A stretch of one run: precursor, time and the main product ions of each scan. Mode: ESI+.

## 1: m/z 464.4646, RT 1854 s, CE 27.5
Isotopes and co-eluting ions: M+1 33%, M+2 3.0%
(51.6070 43)
(72.7168 33)
(74.1002 34)
(79.2677 32)
(91.9501 127)
(97.3483 38)
(99.1990 38)
(464.4661 999)

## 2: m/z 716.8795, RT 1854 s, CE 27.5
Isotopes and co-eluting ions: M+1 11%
(51.0106 244)
(77.0308 225)
(91.9506 999)
(91.9561 295)
(107.9510 279)
(179.9880 279)
(181.8467 241)
(187.1564 270)
(226.9526 619)
(228.9271 251)
(240.9682 767)
(245.8314 304)
(248.9801 313)
(251.0379 263)
(283.9210 275)
(303.9055 345)

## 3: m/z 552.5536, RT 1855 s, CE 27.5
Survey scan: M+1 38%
(91.9515 31)
(273.7882 21)
(492.4973 999)
(537.3687 21)

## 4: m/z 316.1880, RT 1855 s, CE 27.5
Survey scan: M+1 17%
(57.8906 26)
(91.9535 43)
(256.2632 33)
(260.1257 53)
(316.1892 999)

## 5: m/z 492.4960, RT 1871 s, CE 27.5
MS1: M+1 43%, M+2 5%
(63.9348 49)
(67.0280 51)
(74.0554 60)
(91.9492 74)
(91.9536 93)
(178.2260 61)
(225.8608 72)
(266.2968 59)
(267.8362 67)
(492.4969 999)

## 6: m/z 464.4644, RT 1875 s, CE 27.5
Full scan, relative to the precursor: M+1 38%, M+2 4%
(51.6071 61)
(59.3206 47)
(91.9511 131)
(103.8214 47)
(116.5619 42)
(243.7993 44)
(464.4662 999)

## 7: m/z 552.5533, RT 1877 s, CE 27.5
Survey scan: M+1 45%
(91.9503 60)
(226.9499 25)
(377.2867 27)
(492.4972 999)

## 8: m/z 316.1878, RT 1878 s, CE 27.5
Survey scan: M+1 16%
(53.9059 25)
(91.9533 39)
(172.9097 33)
(194.0236 30)
(260.1273 33)
(289.9680 30)
(316.1893 999)

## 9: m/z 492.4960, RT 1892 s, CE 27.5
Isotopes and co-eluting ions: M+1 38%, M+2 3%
(84.9624 59)
(85.8767 49)
(91.9524 162)
(92.0037 58)
(265.1874 62)
(385.0943 64)
(492.4967 999)

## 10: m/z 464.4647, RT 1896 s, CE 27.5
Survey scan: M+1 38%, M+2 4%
(91.9512 130)
(335.2701 54)
(420.0471 46)
(464.4661 999)

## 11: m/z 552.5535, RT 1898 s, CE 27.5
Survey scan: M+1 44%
(91.9527 41)
(310.0851 22)
(365.8101 21)
(420.2401 22)
(492.4974 999)

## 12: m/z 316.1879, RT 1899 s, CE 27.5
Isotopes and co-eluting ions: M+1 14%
(77.1084 22)
(91.9526 31)
(129.9287 25)
(244.1435 30)
(260.1265 40)
(284.8641 29)
(316.1891 999)

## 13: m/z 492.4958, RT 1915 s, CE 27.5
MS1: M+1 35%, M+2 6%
(52.9910 45)
(78.0872 56)
(79.0888 49)
(492.4973 999)

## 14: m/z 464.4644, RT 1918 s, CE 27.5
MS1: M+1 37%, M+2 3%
(91.9521 80)
(107.1145 38)
(157.0427 40)
(464.4657 999)

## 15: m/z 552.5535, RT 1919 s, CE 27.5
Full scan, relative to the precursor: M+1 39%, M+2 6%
(91.9498 43)
(91.9547 21)
(445.7881 21)
(492.4973 999)
(492.6030 27)
(535.0748 22)

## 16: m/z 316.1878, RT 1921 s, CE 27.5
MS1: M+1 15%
(91.9506 45)
(165.8985 31)
(180.0190 42)
(244.1434 38)
(316.1891 999)

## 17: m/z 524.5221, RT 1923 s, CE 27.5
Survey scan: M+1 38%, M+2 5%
(91.9484 23)
(91.9533 33)
(199.9642 21)
(346.8285 24)
(360.8391 22)
(405.8369 23)
(464.4659 999)
(479.6988 21)

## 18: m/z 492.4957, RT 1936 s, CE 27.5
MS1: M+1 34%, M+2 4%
(56.0189 42)
(91.9494 82)
(91.9540 99)
(166.0815 58)
(271.9707 53)
(278.1489 58)
(340.2762 57)
(409.8351 75)
(492.4972 999)

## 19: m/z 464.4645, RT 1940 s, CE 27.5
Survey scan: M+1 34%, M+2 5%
(75.0930 43)
(91.9519 42)
(202.0150 41)
(395.0714 37)
(464.4667 999)

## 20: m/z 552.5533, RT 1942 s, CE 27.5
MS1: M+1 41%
(91.9514 36)
(134.0998 20)
(492.4979 999)
(546.2673 22)

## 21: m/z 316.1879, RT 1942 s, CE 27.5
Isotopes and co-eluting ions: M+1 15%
(91.9538 36)
(103.8765 30)
(111.1054 32)
(221.8893 33)
(316.1893 999)

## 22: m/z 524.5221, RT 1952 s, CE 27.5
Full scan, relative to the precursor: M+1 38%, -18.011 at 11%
(91.9505 38)
(405.8391 21)
(423.8502 20)
(464.4660 999)

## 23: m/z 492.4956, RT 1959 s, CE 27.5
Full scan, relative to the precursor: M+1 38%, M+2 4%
(91.9508 105)
(178.2233 54)
(362.0169 54)
(455.3367 51)
(492.4977 999)

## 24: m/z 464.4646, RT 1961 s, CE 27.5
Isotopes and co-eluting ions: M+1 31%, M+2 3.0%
(91.9482 41)
(91.9530 92)
(314.3252 40)
(464.4661 999)

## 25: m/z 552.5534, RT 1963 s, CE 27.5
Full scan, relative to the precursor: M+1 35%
(91.9508 54)
(492.4218 21)
(492.4971 999)

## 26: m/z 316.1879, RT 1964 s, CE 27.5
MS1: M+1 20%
(72.9776 24)
(73.9534 28)
(91.9503 30)
(101.8548 25)
(112.8804 25)
(156.1324 33)
(244.1453 35)
(316.1890 999)

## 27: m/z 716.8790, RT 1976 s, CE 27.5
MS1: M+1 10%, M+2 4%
(91.9479 291)
(91.9529 999)
(106.0323 276)
(150.8191 291)
(226.9526 595)
(240.9673 431)

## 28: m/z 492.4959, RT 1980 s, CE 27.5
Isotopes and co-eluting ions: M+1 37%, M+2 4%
(91.9499 96)
(113.0262 43)
(354.9098 53)
(374.2607 53)
(396.3471 49)
(492.4973 999)

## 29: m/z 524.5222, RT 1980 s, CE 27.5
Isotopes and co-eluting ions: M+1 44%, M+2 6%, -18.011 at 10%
(91.9519 40)
(464.4662 999)
(464.5641 24)
(524.5165 28)

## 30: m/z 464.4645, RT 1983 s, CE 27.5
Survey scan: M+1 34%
(70.0904 37)
(91.9480 53)
(91.9530 64)
(116.9716 41)
(144.8387 35)
(187.9513 39)
(318.3742 47)
(390.2076 36)
(464.4657 999)

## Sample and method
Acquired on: Thermo Q Exactive Orbitrap
Run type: pooled QC
Run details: chromatography: Reversed phase; Thermo Acclaim C30 (150 x 2.1mm,3um); material: Blood (plasma)
Project: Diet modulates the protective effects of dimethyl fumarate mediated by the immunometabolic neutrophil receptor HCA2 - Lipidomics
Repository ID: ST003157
